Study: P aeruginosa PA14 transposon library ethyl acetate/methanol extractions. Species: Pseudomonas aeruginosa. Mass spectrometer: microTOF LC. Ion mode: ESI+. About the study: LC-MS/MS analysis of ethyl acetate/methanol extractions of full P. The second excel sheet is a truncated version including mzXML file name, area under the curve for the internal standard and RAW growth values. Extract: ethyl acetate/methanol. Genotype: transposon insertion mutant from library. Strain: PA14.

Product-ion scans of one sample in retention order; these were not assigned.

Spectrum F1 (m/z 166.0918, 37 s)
[77.038] 14 | [79.056] 7 | [91.055] 12 | [93.070] 7 | [95.050] 9 | [103.056] 100 | [104.059] 6 | [105.047] 21 | [120.084] 89 | [121.086] 6.

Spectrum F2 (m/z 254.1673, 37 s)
[99.066] 12 | [123.099] 4 | [125.070] 8 | [126.073] 4 | [152.003] 4 | [167.120] 33 | [193.100] 4 | [194.125] 4 | [195.114] 100 | [196.121] 9.

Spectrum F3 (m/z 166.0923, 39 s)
[77.039] 10 | [91.055] 11 | [93.070] 8 | [95.049] 8 | [103.056] 100 | [104.058] 8 | [105.047] 12 | [119.075] 6 | [120.083] 90 | [121.085] 9.

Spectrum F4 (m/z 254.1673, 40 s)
[82.957] 4 | [98.060] 11 | [125.071] 4 | [154.076] 11 | [167.119] 28 | [194.133] 5 | [195.114] 100 | [196.116] 11 | [197.120] 4 | [254.169] 9.

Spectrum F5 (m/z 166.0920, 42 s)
[77.040] 11 | [79.055] 7 | [91.057] 15 | [93.070] 8 | [95.049] 5 | [103.057] 100 | [104.060] 11 | [105.048] 18 | [120.083] 89 | [121.086] 10.

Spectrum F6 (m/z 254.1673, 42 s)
[98.060] 5 | [120.952] 5 | [125.074] 5 | [142.096] 5 | [154.075] 15 | [167.122] 22 | [194.130] 11 | [195.115] 100 | [196.116] 13 | [197.120] 8.

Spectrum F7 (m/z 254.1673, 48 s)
[98.057] 7 | [122.097] 5 | [125.075] 13 | [154.074] 6 | [167.120] 17 | [194.130] 4 | [195.114] 100 | [196.116] 18 | [197.111] 6 | [212.143] 3.

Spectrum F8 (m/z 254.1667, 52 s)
[70.068] 7 | [98.060] 14 | [125.076] 11 | [126.087] 3 | [126.976] 4 | [150.107] 3 | [167.118] 21 | [194.133] 7 | [195.113] 100 | [196.115] 10.

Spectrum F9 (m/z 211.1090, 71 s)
[70.068] 12 | [84.081] 10 | [97.072] 11 | [110.070] 10 | [156.076] 10 | [168.070] 100 | [183.099] 24 | [193.131] 16 | [195.058] 11 | [196.063] 23.

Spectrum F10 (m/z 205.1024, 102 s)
[115.058] 22 | [118.068] 100 | [119.074] 17 | [132.079] 21 | [142.065] 21 | [143.075] 39 | [144.082] 19 | [145.088] 23 | [146.061] 79 | [170.062] 18.

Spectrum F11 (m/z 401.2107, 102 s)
[96.076] 10 | [151.053] 10 | [155.085] 20 | [187.076] 11 | [188.069] 9 | [205.078] 15 | [207.086] 9 | [284.118] 13 | [302.135] 100 | [303.133] 9.

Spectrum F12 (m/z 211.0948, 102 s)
[95.060] 8 | [110.070] 22 | [111.069] 7 | [125.073] 7 | [168.070] 100 | [169.077] 8 | [182.094] 8 | [183.094] 33 | [196.064] 34 | [197.077] 14.

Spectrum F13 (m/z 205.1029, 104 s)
[117.058] 21 | [118.067] 100 | [130.066] 21 | [132.084] 19 | [142.065] 35 | [143.074] 64 | [144.082] 48 | [146.062] 75 | [159.094] 25 | [170.062] 23.

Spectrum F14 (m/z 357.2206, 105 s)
[86.096] 18 | [129.104] 16 | [130.050] 13 | [147.077] 54 | [185.164] 35 | [188.072] 17 | [227.100] 24 | [228.103] 19 | [244.130] 100 | [245.131] 31.

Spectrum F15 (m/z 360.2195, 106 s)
[72.079] 21 | [86.097] 72 | [129.104] 17 | [130.050] 20 | [147.078] 41 | [148.065] 30 | [185.165] 56 | [227.109] 22 | [244.129] 100 | [245.132] 15.

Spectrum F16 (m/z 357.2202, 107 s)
[70.066] 11 | [72.083] 6 | [86.092] 13 | [130.054] 10 | [147.081] 15 | [148.078] 7 | [183.149] 12 | [185.166] 20 | [227.102] 12 | [244.130] 100.

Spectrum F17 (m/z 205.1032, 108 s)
[115.056] 24 | [117.060] 34 | [118.066] 100 | [130.066] 22 | [132.082] 24 | [143.074] 46 | [144.081] 51 | [146.061] 96 | [159.092] 27 | [170.062] 27.

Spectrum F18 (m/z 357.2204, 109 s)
[70.064] 27 | [86.100] 10 | [130.047] 11 | [147.073] 30 | [185.168] 11 | [195.076] 11 | [227.103] 11 | [244.129] 100 | [245.130] 15 | [338.132] 10.

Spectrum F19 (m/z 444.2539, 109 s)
[86.098] 15 | [167.082] 13 | [184.107] 19 | [185.164] 18 | [188.075] 20 | [213.092] 22 | [215.136] 51 | [230.115] 100 | [231.118] 34 | [244.130] 16.

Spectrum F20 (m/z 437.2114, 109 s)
[116.054] 5 | [136.076] 44 | [137.075] 10 | [147.076] 5 | [188.072] 30 | [189.076] 10 | [203.104] 100 | [204.107] 9 | [207.111] 29 | [366.161] 9.

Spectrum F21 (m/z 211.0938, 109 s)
[110.070] 12 | [167.065] 8 | [168.069] 100 | [169.073] 10 | [182.085] 7 | [183.093] 34 | [184.098] 15 | [192.065] 6 | [196.063] 45 | [197.071] 16.

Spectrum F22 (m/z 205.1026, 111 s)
[115.057] 41 | [118.066] 89 | [132.080] 24 | [142.065] 31 | [143.074] 68 | [144.080] 68 | [146.062] 100 | [159.092] 30 | [170.062] 24 | [188.069] 32.

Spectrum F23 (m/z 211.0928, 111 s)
[93.049] 6 | [167.061] 9 | [168.070] 80 | [169.072] 12 | [181.076] 6 | [183.093] 30 | [184.095] 8 | [196.068] 31 | [197.072] 12 | [211.089] 100.

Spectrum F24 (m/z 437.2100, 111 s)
[70.069] 6 | [136.076] 50 | [188.063] 7 | [203.105] 100 | [204.107] 6 | [207.120] 24 | [235.096] 7 | [244.133] 11 | [263.131] 7 | [325.156] 8.

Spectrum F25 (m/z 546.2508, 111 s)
[142.081] 7 | [148.061] 7 | [157.099] 12 | [185.094] 25 | [187.106] 25 | [199.080] 8 | [215.140] 8 | [235.096] 28 | [332.147] 100 | [333.148] 14.

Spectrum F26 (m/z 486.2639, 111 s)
[86.097] 17 | [131.116] 11 | [208.097] 11 | [214.153] 7 | [229.154] 6 | [244.135] 8 | [245.114] 100 | [246.114] 11 | [341.178] 7 | [355.167] 7.

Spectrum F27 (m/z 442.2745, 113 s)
[70.064] 9 | [86.097] 9 | [133.062] 5 | [147.079] 4 | [169.133] 6 | [185.164] 12 | [213.090] 23 | [230.115] 100 | [231.115] 14 | [244.130] 11.

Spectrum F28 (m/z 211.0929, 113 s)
[110.070] 3 | [167.067] 3 | [168.070] 100 | [169.074] 13 | [181.073] 3 | [182.084] 7 | [183.092] 30 | [184.097] 7 | [196.064] 44 | [197.067] 5.

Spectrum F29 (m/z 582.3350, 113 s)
[84.081] 22 | [129.104] 71 | [195.113] 13 | [215.140] 100 | [216.146] 15 | [240.135] 26 | [343.236] 15 | [351.169] 14 | [368.203] 10 | [465.246] 27.

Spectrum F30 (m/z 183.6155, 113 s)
[82.052] 12 | [83.061] 13 | [84.081] 8 | [86.097] 13 | [93.043] 15 | [95.060] 7 | [110.074] 100 | [111.076] 6 | [156.078] 21 | [167.052] 11.
